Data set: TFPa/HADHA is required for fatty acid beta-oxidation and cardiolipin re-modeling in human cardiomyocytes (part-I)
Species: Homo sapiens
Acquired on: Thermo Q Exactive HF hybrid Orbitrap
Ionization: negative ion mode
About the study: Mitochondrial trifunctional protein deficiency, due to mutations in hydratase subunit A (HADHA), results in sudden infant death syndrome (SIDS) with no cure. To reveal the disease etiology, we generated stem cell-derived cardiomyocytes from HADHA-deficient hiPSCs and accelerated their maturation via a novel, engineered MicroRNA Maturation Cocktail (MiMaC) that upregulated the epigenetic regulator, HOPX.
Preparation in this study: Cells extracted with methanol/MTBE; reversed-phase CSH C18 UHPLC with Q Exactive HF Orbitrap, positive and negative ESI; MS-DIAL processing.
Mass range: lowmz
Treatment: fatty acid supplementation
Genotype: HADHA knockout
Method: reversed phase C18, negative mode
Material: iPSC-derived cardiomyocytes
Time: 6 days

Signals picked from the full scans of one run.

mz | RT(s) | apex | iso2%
834.5648 | 370 | 2.9e5 | -
383.1746 | 370 | 1.8e5 | -
156.1433 | 370 | 1.6e5 | -
152.6392 | 370 | 1.5e5 | -
304.2474 | 370 | 1.5e5 | -
256.0829 | 370 | 1.4e5 | -
115.0289 | 370 | 1.3e5 | -
156.3904 | 370 | 1.2e5 | -
625.5063 | 370 | 6.5e5 | -
611.4903 | 370 | 3.3e5 | -
156.1393 | 370 | 2.8e5 | -
812.5442 | 370 | 2.7e5 | -
186.1388 | 370 | 2.5e5 | -
152.6354 | 370 | 2.4e5 | -
649.5531 | 370 | 1.8e5 | -
188.1402 | 370 | 1.8e5 | -
186.1440 | 370 | 1.4e5 | -
171.1017 | 370 | 1.4e5 | -
212.0195 | 371 | 8.3e5 | -
727.5528 | 371 | 2.0e5 | -
820.5481 | 371 | 1.8e5 | -
713.5369 | 371 | 1.7e5 | -
155.0703 | 371 | 1.6e5 | -
212.1341 | 371 | 5.8e5 | -
134.0348 | 371 | 2.2e5 | -
139.0059 | 371 | 2.9e5 | -
208.3517 | 371 | 1.5e5 | -
844.4817 | 371 | 1.5e5 | -
782.5714 | 372 | 3.7e5 | -
403.3065 | 372 | 1.5e5 | -
817.6167 | 372 | 1.4e5 | -
814.6429 | 372 | 1.4e5 | -
255.0725 | 372 | 1.6e5 | -
311.1688 | 373 | 1.4e5 | -
117.0446 | 373 | 1.3e5 | -
115.9195 | 373 | 8.3e5 | -
139.0059 | 373 | 3.4e5 | -
820.5879 | 373 | 2.6e5 | -
294.1794 | 374 | 1.5e5 | -
841.5771 | 374 | 1.3e5 | -
650.5736 | 375 | 4.5e5 | -
627.4767 | 375 | 2.7e5 | 36
857.6770 | 375 | 2.6e5 | -
420.3229 | 375 | 1.6e5 | -
790.5978 | 375 | 1.2e5 | -
127.0001 | 375 | 9.1e5 | -
636.5581 | 375 | 3.9e5 | -
889.7029 | 375 | 3.8e5 | -
626.5281 | 375 | 3.1e5 | -
653.5512 | 375 | 3.1e5 | -
156.9800 | 375 | 2.8e5 | -
750.5384 | 375 | 2.3e5 | -
844.6072 | 375 | 2.3e5 | -
804.6156 | 375 | 2.2e5 | -
594.3800 | 375 | 2.1e5 | -
875.6866 | 375 | 1.4e5 | -
139.0059 | 376 | 3.2e5 | -
368.2470 | 376 | 1.9e5 | -
220.0197 | 376 | 1.4e5 | -
212.0523 | 376 | 1.5e5 | -
121.0283 | 376 | 1.2e5 | -
755.5797 | 377 | 5.7e5 | -
676.5892 | 377 | 1.6e5 | -
1189.7679 | 377 | 1.5e5 | -
662.5740 | 377 | 2.0e5 | -
653.4935 | 377 | 1.8e5 | -
127.0001 | 377 | 9.1e5 | -
794.5717 | 377 | 5.4e5 | -
116.9332 | 378 | 1.4e5 | -
134.8935 | 378 | 4.6e5 | -
846.5643 | 378 | 2.6e5 | -
136.8906 | 378 | 1.6e5 | -
836.5366 | 378 | 1.5e5 | -
577.4152 | 378 | 1.3e5 | -
212.1000 | 378 | 1.3e5 | -
863.5571 | 378 | 1.3e5 | -
860.5798 | 379 | 3.5e5 | -
139.0059 | 379 | 3.4e5 | -
302.0886 | 379 | 3.3e5 | -
344.1354 | 379 | 1.0e6 | -
830.6293 | 379 | 2.7e5 | -
493.3615 | 379 | 2.5e5 | -
820.5495 | 379 | 2.1e5 | -
116.9196 | 379 | 1.5e5 | -
688.5895 | 380 | 1.3e5 | -
834.5650 | 380 | 3.0e5 | -
114.9350 | 380 | 2.0e5 | -
212.0489 | 380 | 1.3e5 | -
211.2274 | 381 | 2.2e5 | -
212.9267 | 381 | 2.2e5 | -
215.8976 | 381 | 1.5e5 | -
806.6294 | 382 | 8.3e5 | -
212.0150 | 382 | 6.0e5 | -
898.6560 | 382 | 4.6e5 | -
792.6136 | 382 | 4.0e5 | -
612.5620 | 382 | 3.0e5 | -
766.5767 | 382 | 2.7e5 | -
1192.7960 | 382 | 1.8e5 | -
211.2297 | 382 | 1.7e5 | -
212.9244 | 382 | 1.5e5 | -
